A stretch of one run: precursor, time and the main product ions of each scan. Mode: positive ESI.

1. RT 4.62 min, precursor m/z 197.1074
'197.1074','399'; '180.0779','93'; '169.1090','356'; '155.0535','53'; '154.0479','1000'; '153.0410','220'; '149.0330','58'; '141.1103','127'; '137.0464','52'; '126.0500','96'; '124.0824','477'; '120.9997','226'; '111.9955','105'; '100.0409','183'; '98.0264','521'; '95.0140','96'; '72.0430','136'; '70.0260','294'

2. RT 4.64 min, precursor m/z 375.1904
'375.1894','1000'; '360.1887','62'; '359.1904','272'; '358.1875','996'; '345.1660','41'; '344.1657','213'; '343.1622','695'; '320.1302','36'; '319.1252','155'; '302.1208','62'; '287.0975','37'; '212.0617','35'; '211.0587','235'; '195.0623','59'; '179.0295','112'; '154.9897','63'; '148.9846','37'; '130.9724','69'

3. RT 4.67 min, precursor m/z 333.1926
'333.1926','1000'; '148.9937','59'; '136.9045','55'; '130.9733','61'; '113.0288','54'; '110.0377','59'; '70.0264','58'

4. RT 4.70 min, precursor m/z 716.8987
'433.1330','391'; '417.1301','277'; '318.0996','367'; '286.1256','383'; '284.1482','175'; '258.0920','252'; '248.0618','256'; '247.0569','1000'; '231.0618','648'; '229.1004','433'; '227.1566','172'; '219.0600','291'; '201.1025','705'; '199.1597','174'; '187.1210','214'; '176.0153','576'; '129.0735','618'; '86.0605','671'

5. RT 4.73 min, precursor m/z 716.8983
'433.1348','549'; '318.0980','330'; '302.1057','220'; '300.1428','246'; '286.1237','428'; '284.1467','342'; '258.0918','355'; '247.0581','1000'; '231.0621','636'; '229.0996','358'; '201.1030','714'; '199.1593','210'; '189.0636','238'; '176.0142','774'; '171.0529','256'; '143.0551','204'; '129.0737','569'; '86.0608','801'

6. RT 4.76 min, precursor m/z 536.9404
'480.1951','70'; '479.1930','301'; '465.1720','35'; '462.1838','197'; '461.1824','1000'; '443.1707','154'; '389.1817','46'; '264.1301','34'; '263.1242','161'; '240.1184','33'; '226.1355','68'; '217.1133','34'; '197.1060','56'; '169.1099','60'; '166.0603','38'; '136.0486','47'; '129.0731','112'; '70.0253','39'

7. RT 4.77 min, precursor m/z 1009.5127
'1006.3457','51'; '743.3417','74'; '688.0024','48'; '662.3430','45'; '624.2296','62'; '527.1646','52'; '378.0872','113'; '345.1501','149'; '344.1464','1000'; '327.1198','217'; '301.0973','48'; '300.1196','64'; '248.0889','52'; '247.0862','142'; '212.0819','155'; '155.0546','55'; '150.9805','46'

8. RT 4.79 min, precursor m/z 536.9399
'479.1946','246'; '463.1818','96'; '462.1870','168'; '461.1832','1000'; '443.1750','172'; '423.1607','56'; '405.1544','42'; '263.1227','196'; '240.1183','47'; '226.1383','39'; '217.1145','38'; '169.1091','102'; '166.0604','37'; '136.0472','77'; '129.0734','80'; '127.0571','39'; '120.0498','40'; '84.0469','38'

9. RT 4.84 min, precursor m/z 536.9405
'534.3705','94'; '479.1919','248'; '463.1837','79'; '462.1847','214'; '461.1844','1000'; '444.1749','112'; '443.1733','354'; '423.1682','80'; '405.1545','68'; '263.1233','292'; '240.1177','92'; '226.1402','104'; '197.1072','62'; '169.1100','84'; '129.0736','160'; '120.0511','89'; '110.0402','71'; '70.0265','87'

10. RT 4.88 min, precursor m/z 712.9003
'433.1347','200'; '417.1379','437'; '399.1243','180'; '385.1982','136'; '318.0995','155'; '302.1030','425'; '286.1270','324'; '284.1476','198'; '258.0946','243'; '247.0577','346'; '232.0650','149'; '231.0608','1000'; '229.0997','313'; '201.1024','674'; '187.1226','172'; '176.0134','285'; '129.0730','551'; '86.0608','550'

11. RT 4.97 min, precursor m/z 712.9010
'418.1426','191'; '417.1403','434'; '399.1250','251'; '385.2007','193'; '302.1032','496'; '300.1435','222'; '286.1266','459'; '284.1453','326'; '275.1947','190'; '258.0930','275'; '247.0578','382'; '231.0618','1000'; '229.0994','301'; '201.1024','733'; '187.1236','225'; '176.0144','475'; '129.0737','438'; '86.0609','598'

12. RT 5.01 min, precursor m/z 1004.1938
'1004.2057','95'; '644.2706','59'; '345.1479','167'; '344.1463','1000'; '327.1194','216'; '310.0930','55'; '301.0976','51'; '247.0852','146'; '230.0583','35'; '213.0715','38'; '212.0837','198'; '211.1230','39'; '184.0899','38'; '172.0472','60'; '130.9736','47'; '129.0728','46'; '120.0490','41'; '72.0448','35'

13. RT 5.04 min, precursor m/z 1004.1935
'1004.1882','39'; '998.8504','33'; '644.2632','87'; '608.2329','53'; '530.2074','36'; '509.1678','53'; '362.0947','31'; '346.1528','42'; '345.1479','94'; '344.1458','1000'; '344.0768','29'; '327.1177','191'; '247.0883','86'; '230.0606','33'; '229.0739','29'; '213.0756','30'; '212.0829','190'; '120.0495','43'

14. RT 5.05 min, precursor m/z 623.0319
'623.0319','835'; '558.0145','325'; '541.0056','97'; '540.0032','1000'; '477.9847','415'; '475.9898','248'; '457.9786','71'; '455.9822','186'; '415.9664','175'; '413.9691','156'; '393.9626','258'; '373.9551','51'; '351.9498','88'; '331.9433','139'; '291.9268','49'; '290.9144','53'; '289.9295','65'; '287.9333','52'

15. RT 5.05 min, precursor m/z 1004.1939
'1004.1940','75'; '743.3323','47'; '645.2808','26'; '644.2638','92'; '608.2364','58'; '509.1672','108'; '362.0927','62'; '346.1573','28'; '345.1487','144'; '344.1463','1000'; '327.1196','140'; '247.0872','94'; '230.0958','26'; '213.0869','33'; '212.0823','206'; '184.0858','33'; '168.9929','26'; '129.0738','30'

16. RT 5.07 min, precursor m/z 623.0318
'623.0320','853'; '558.0143','332'; '541.0085','86'; '540.0038','1000'; '477.9854','369'; '475.9896','228'; '457.9781','72'; '455.9825','219'; '415.9658','147'; '413.9709','145'; '393.9637','238'; '353.9456','49'; '351.9507','80'; '331.9438','126'; '290.9147','47'; '289.9303','87'; '287.9340','56'; '269.9226','46'

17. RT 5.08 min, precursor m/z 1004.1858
'743.3352','26'; '645.2659','26'; '644.2650','84'; '608.2386','61'; '510.1696','26'; '509.1681','82'; '481.1741','23'; '362.0948','46'; '345.1484','178'; '344.1465','1000'; '328.1241','33'; '327.1191','193'; '326.1321','23'; '310.0886','24'; '247.0861','96'; '212.0840','152'; '184.0870','27'; '120.0505','31'

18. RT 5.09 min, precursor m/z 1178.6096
'1170.5270','171'; '1004.0469','93'; '955.0116','109'; '854.4760','198'; '853.9778','272'; '853.4775','362'; '793.3477','99'; '792.3287','389'; '743.3708','100'; '680.2822','103'; '679.2888','416'; '678.2911','1000'; '630.2918','182'; '516.2460','215'; '403.1594','373'; '290.0658','193'; '136.0457','97'; '120.0507','127'

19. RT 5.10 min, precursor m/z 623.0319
'623.0310','839'; '558.0152','301'; '541.0051','97'; '540.0042','1000'; '477.9846','392'; '475.9889','250'; '457.9780','74'; '455.9825','194'; '415.9655','136'; '413.9701','165'; '395.9589','49'; '393.9629','249'; '353.9453','51'; '351.9499','93'; '331.9436','143'; '329.9485','46'; '289.9308','69'; '269.9224','54'

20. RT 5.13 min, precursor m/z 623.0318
'623.0314','910'; '558.0154','338'; '541.0049','109'; '540.0034','1000'; '477.9844','459'; '475.9893','256'; '457.9778','72'; '455.9821','223'; '415.9666','159'; '413.9695','169'; '393.9636','262'; '373.9555','48'; '351.9499','111'; '331.9427','139'; '290.9132','48'; '289.9287','85'; '287.9338','57'; '269.9219','47'

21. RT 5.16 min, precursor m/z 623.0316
'623.0309','809'; '558.0139','345'; '541.0050','100'; '540.0033','1000'; '477.9848','367'; '475.9897','244'; '457.9772','79'; '455.9818','204'; '415.9652','147'; '413.9689','168'; '393.9627','236'; '353.9459','55'; '351.9510','100'; '331.9429','133'; '290.9137','60'; '289.9307','78'; '287.9339','51'; '125.9618','54'

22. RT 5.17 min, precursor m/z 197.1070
'197.1077','394'; '195.0969','54'; '169.1116','324'; '155.0531','125'; '154.0481','1000'; '153.0407','92'; '141.1104','179'; '137.0412','51'; '134.9678','66'; '127.0558','54'; '125.0856','51'; '124.0819','366'; '112.0804','80'; '100.0414','78'; '98.0263','517'; '92.9894','90'; '72.0419','218'; '70.0265','572'

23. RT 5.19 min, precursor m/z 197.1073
'197.1077','438'; '170.1124','47'; '169.1096','371'; '155.0502','57'; '154.0483','1000'; '153.0390','141'; '142.1156','51'; '141.1112','90'; '130.9726','52'; '126.0487','102'; '126.0133','58'; '124.0814','284'; '100.0433','135'; '98.0266','612'; '72.0420','176'; '70.0263','340'

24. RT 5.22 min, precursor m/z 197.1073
'197.1065','437'; '195.0880','65'; '169.1088','259'; '155.0552','85'; '154.0474','1000'; '153.0410','235'; '152.0824','52'; '141.1114','182'; '137.0437','68'; '125.0426','60'; '124.0825','382'; '100.0427','113'; '98.0259','490'; '72.0432','145'; '70.0266','275'

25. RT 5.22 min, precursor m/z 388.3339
'388.3310','160'; '284.2515','311'; '283.2495','1000'; '197.1072','38'; '150.0859','57'; '148.9835','67'; '132.0733','467'; '130.9740','47'; '115.0033','58'; '114.0584','75'; '70.0270','43'

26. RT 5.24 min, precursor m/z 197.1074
'197.1082','380'; '169.1104','459'; '155.0552','62'; '154.0476','1000'; '153.1127','75'; '153.0412','196'; '141.1125','126'; '137.0433','68'; '126.0497','71'; '125.0412','52'; '124.0825','544'; '100.0407','130'; '98.0266','723'; '72.0422','209'; '70.0273','427'

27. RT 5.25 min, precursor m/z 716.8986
'433.1316','378'; '417.1371','438'; '318.0987','310'; '302.1043','334'; '286.1268','373'; '284.1437','242'; '258.0921','268'; '247.0580','755'; '243.1301','185'; '232.0649','253'; '231.0612','1000'; '229.1002','449'; '219.0609','275'; '201.1026','576'; '187.1212','219'; '176.0147','534'; '129.0736','527'; '86.0607','602'

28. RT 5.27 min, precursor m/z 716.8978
'433.1323','356'; '417.1395','331'; '415.1196','258'; '399.1284','274'; '318.0992','333'; '302.1045','462'; '286.1274','433'; '284.1468','284'; '258.0930','322'; '247.0574','905'; '231.0627','1000'; '229.0995','479'; '219.0613','280'; '201.1037','815'; '199.1584','241'; '176.0146','709'; '129.0728','517'; '86.0614','858'

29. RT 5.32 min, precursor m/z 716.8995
'433.1327','354'; '417.1355','342'; '318.1005','246'; '302.1038','417'; '300.1390','283'; '286.1242','490'; '284.1478','273'; '258.0927','377'; '247.0580','1000'; '231.0625','709'; '229.1014','583'; '201.1021','863'; '199.1586','248'; '194.9822','319'; '189.0653','278'; '176.0135','708'; '129.0740','402'; '86.0610','972'

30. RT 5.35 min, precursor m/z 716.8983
'433.1313','321'; '417.1379','404'; '399.1254','259'; '318.0988','265'; '302.1029','334'; '286.1269','318'; '258.0922','227'; '247.0581','779'; '243.1313','235'; '231.0628','1000'; '229.0995','447'; '219.0603','345'; '201.1035','654'; '194.9815','383'; '187.1227','207'; '176.0134','507'; '129.0740','311'; '86.0614','380'

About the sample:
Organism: Staphylococcus sp.
Mass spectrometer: impact HD
Study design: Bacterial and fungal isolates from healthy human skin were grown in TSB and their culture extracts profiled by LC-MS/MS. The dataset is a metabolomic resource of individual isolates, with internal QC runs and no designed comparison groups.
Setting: human skin isolate
Extract: SPE HLB, 100% MeOH elution
Material: culture extract of skin isolate
Medium: TSB
Data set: Human Skin Microbiome Isolates
